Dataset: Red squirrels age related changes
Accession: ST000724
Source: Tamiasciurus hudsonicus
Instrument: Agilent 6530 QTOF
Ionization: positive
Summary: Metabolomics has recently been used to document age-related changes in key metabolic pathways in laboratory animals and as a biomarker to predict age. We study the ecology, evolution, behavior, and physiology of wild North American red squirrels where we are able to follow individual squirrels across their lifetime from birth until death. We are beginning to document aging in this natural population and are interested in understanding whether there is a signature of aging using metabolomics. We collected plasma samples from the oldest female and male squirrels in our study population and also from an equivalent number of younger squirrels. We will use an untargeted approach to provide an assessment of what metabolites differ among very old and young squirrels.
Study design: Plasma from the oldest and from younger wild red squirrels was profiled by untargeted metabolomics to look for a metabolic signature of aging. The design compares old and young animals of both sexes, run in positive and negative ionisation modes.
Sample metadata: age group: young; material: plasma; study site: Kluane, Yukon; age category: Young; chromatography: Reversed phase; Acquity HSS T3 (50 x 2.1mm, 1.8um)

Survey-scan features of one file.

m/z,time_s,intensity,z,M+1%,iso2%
532.349,1365,4.7e3,-,-,-
872.562,1365,4.0e3,-,-,-
858.553,1365,3.5e3,-,-,-
690.440,1365,3.5e3,1,71,57
818.031,1365,3.4e3,2,103,-
510.357,1365,3.3e3,-,-,-
843.553,1365,3.3e3,-,-,-
677.450,1365,3.3e3,-,-,-
695.457,1365,3.1e3,-,-,-
882.528,1365,2.9e3,1,78,105
864.532,1365,2.6e3,-,-,-
846.556,1365,2.5e3,-,-,-
455.317,1366,1.7e4,1,31,-
556.359,1366,1.6e4,1,28,14
362.191,1366,1.1e4,-,-,-
542.327,1366,9.2e3,-,-,-
335.255,1366,8.9e3,-,-,-
556.853,1366,8.8e3,-,-,-
856.566,1366,8.7e3,-,-,-
443.313,1366,7.8e3,1,34,-
376.172,1366,7.5e3,-,-,-
708.430,1366,6.6e3,1,44,-
263.237,1366,6.3e3,-,-,-
569.359,1366,6.2e3,-,-,-
698.440,1366,5.2e3,-,-,-
566.335,1366,4.7e3,-,-,-
282.256,1366,4.6e3,-,-,-
640.367,1366,4.5e3,-,-,-
688.429,1366,4.5e3,-,-,-
710.445,1366,4.4e3,1,59,-
834.570,1366,4.0e3,-,-,-
874.572,1366,4.0e3,-,-,-
831.547,1366,3.8e3,-,-,-
570.355,1366,3.7e3,1,59,-
719.453,1366,3.7e3,-,-,-
852.532,1366,3.6e3,-,-,-
377.170,1366,3.2e3,-,-,-
720.449,1366,3.2e3,-,-,-
621.409,1366,3.1e3,-,-,-
886.547,1366,3.1e3,1,66,76
734.456,1366,2.9e3,-,-,-
473.315,1366,2.8e3,-,-,-
658.416,1366,2.6e3,-,-,-
335.167,1366,1.5e4,1,22,-
434.790,1366,1.2e4,-,-,-
672.421,1366,1.2e4,1,51,-
294.671,1366,1.1e4,-,-,-
670.409,1366,8.2e3,1,46,-
650.439,1366,6.3e3,-,-,-
868.559,1366,6.2e3,-,-,-
330.166,1366,6.0e3,-,-,-
341.165,1366,6.0e3,-,-,-
365.200,1366,5.0e3,-,-,-
391.286,1366,4.9e3,-,-,-
271.242,1366,4.4e3,-,-,-
360.221,1366,4.2e3,-,-,-
704.448,1366,3.8e3,1,61,-
303.657,1366,3.7e3,-,-,-
702.448,1366,3.4e3,1,56,-
605.438,1366,3.3e3,-,-,-
611.419,1366,2.8e3,-,-,-
734.463,1366,2.7e3,-,-,-
411.252,1367,1.5e4,1,31,-
325.213,1367,1.5e4,-,-,-
631.453,1367,1.2e4,1,47,-
160.101,1367,7.7e3,2,27,-
389.271,1367,6.4e3,-,-,-
180.614,1367,5.8e3,-,-,-
363.192,1367,5.7e3,-,-,-
648.427,1367,4.4e3,1,62,-
475.334,1367,4.0e3,-,-,-
334.168,1367,2.9e3,-,-,-
639.403,1367,2.7e3,-,-,-
429.298,1367,3.8e3,-,-,-
648.431,1367,3.4e3,-,-,-
625.424,1367,2.7e3,-,-,-
499.343,1367,2.7e3,-,-,-
325.268,1368,9.0e3,-,-,-
288.232,1368,8.2e3,-,-,-
627.427,1368,5.1e3,-,-,-
323.258,1368,4.9e3,-,-,-
428.791,1368,4.5e3,-,-,-
429.305,1368,4.5e3,-,-,-
479.339,1368,3.9e3,-,-,-
321.242,1368,3.0e3,-,-,-
712.444,1368,2.6e3,-,-,-
365.267,1368,1.4e4,1,31,-
313.252,1368,1.2e4,-,-,-
413.321,1368,1.2e4,1,32,-
633.459,1368,9.2e3,-,-,-
366.193,1368,8.2e3,1,36,-
686.413,1368,6.8e3,1,51,-
307.197,1368,5.5e3,-,-,-
463.339,1368,3.2e3,-,-,-
433.325,1368,3.1e3,-,-,-
421.324,1368,2.7e3,-,-,-
765.529,1368,2.7e3,-,-,-
462.350,1368,2.6e3,-,-,-
817.674,1369,1.2e4,1,53,-
149.132,1369,1.2e4,-,-,-
217.195,1369,1.1e4,-,-,-
501.374,1369,1.1e4,-,-,-
519.445,1369,1.1e4,-,-,-
589.428,1369,9.0e3,1,37,-
545.501,1369,8.6e3,-,-,-
445.330,1369,5.5e3,-,-,-
177.163,1369,5.5e3,-,-,-
677.475,1369,5.0e3,-,-,-
665.440,1369,4.4e3,-,-,-
721.506,1369,3.9e3,-,-,-
615.440,1369,3.8e3,-,-,-
123.115,1369,3.7e3,-,-,-
203.179,1369,3.4e3,-,-,-
367.284,1369,3.3e3,-,-,-
291.271,1369,3.3e3,-,-,-
722.477,1369,2.6e3,-,-,-
163.148,1369,1.4e4,-,-,-
489.326,1369,8.3e3,-,-,-
191.179,1369,8.0e3,-,-,-
666.625,1369,5.4e3,-,-,-
718.460,1369,4.8e3,-,-,-
674.433,1369,4.5e3,-,-,-
205.193,1369,4.1e3,-,-,-
513.351,1369,3.7e3,-,-,-
109.101,1369,3.2e3,-,-,-
493.327,1369,2.6e3,-,-,-
530.358,1370,1.6e4,1,42,-
252.641,1370,9.8e3,-,-,-
393.297,1370,6.5e3,1,33,-
875.753,1370,6.0e3,-,-,-
126.984,1370,2.8e3,-,-,-
716.460,1370,2.7e3,-,-,-
144.066,1370,2.6e3,-,-,-
223.169,1370,7.2e3,-,-,-
521.343,1370,4.3e3,-,-,-
98.962,1370,3.1e3,-,-,-
496.342,1371,1.6e4,-,-,-
297.657,1371,5.4e3,-,-,-
931.758,1371,4.7e3,-,-,-
318.172,1371,3.6e3,-,-,-
188.979,1371,2.9e3,-,-,-
185.107,1371,2.7e3,-,-,-
363.252,1371,1.2e4,1,24,-
598.385,1371,5.1e3,-,-,-
385.239,1371,4.9e3,-,-,-
557.359,1371,4.8e3,-,-,-
405.302,1371,4.5e3,-,-,-
143.031,1371,3.5e3,-,-,-
675.438,1371,3.3e3,-,-,-
349.277,1371,3.0e3,-,-,-
406.323,1371,2.7e3,-,-,-
447.346,1372,6.6e3,-,-,-
377.301,1372,5.9e3,-,-,-
339.197,1372,7.3e3,-,-,-
696.428,1372,6.0e3,1,50,-
305.245,1372,5.3e3,-,-,-
678.471,1373,1.6e4,1,47,16
700.453,1373,1.4e4,-,-,-
844.566,1373,1.4e4,1,52,34
854.552,1373,7.9e3,-,-,-
168.615,1373,7.8e3,2,36,-
274.674,1373,7.5e3,-,-,-
399.220,1373,7.3e3,-,-,-
600.382,1373,6.9e3,-,-,-
253.650,1373,6.6e3,-,-,-
722.445,1373,5.2e3,1,48,-
383.214,1373,5.0e3,-,-,-
752.455,1373,4.5e3,-,-,-
327.224,1373,4.3e3,-,-,-
822.579,1373,4.2e3,1,61,43
495.346,1373,4.2e3,-,-,-
730.467,1373,4.2e3,-,-,-
402.795,1373,4.1e3,-,-,-
880.561,1373,4.1e3,-,-,-
406.181,1373,3.9e3,-,-,-
869.558,1373,3.4e3,-,-,-
605.322,1373,3.4e3,-,-,-
160.599,1373,3.0e3,-,-,-
754.468,1373,3.0e3,-,-,-
882.570,1373,2.7e3,-,-,-
662.441,1373,2.6e3,-,-,-
307.265,1373,1.2e4,1,22,-
712.453,1373,1.1e4,1,39,39
393.221,1373,1.1e4,-,-,-
852.540,1373,1.0e4,1,53,-
345.213,1373,9.2e3,1,26,-
850.528,1373,7.6e3,-,-,-
337.235,1373,7.6e3,-,-,-
380.221,1373,7.2e3,-,-,-
301.213,1373,7.0e3,-,-,-
228.196,1373,6.2e3,-,-,-
416.225,1373,5.3e3,1,40,-
626.453,1373,4.4e3,-,-,-
492.348,1373,4.3e3,-,-,-
425.226,1373,4.0e3,-,-,-
573.407,1373,4.0e3,-,-,-
866.535,1373,3.8e3,-,-,-
872.578,1373,3.7e3,-,-,-
537.337,1373,3.6e3,-,-,-
788.523,1373,3.5e3,-,-,-
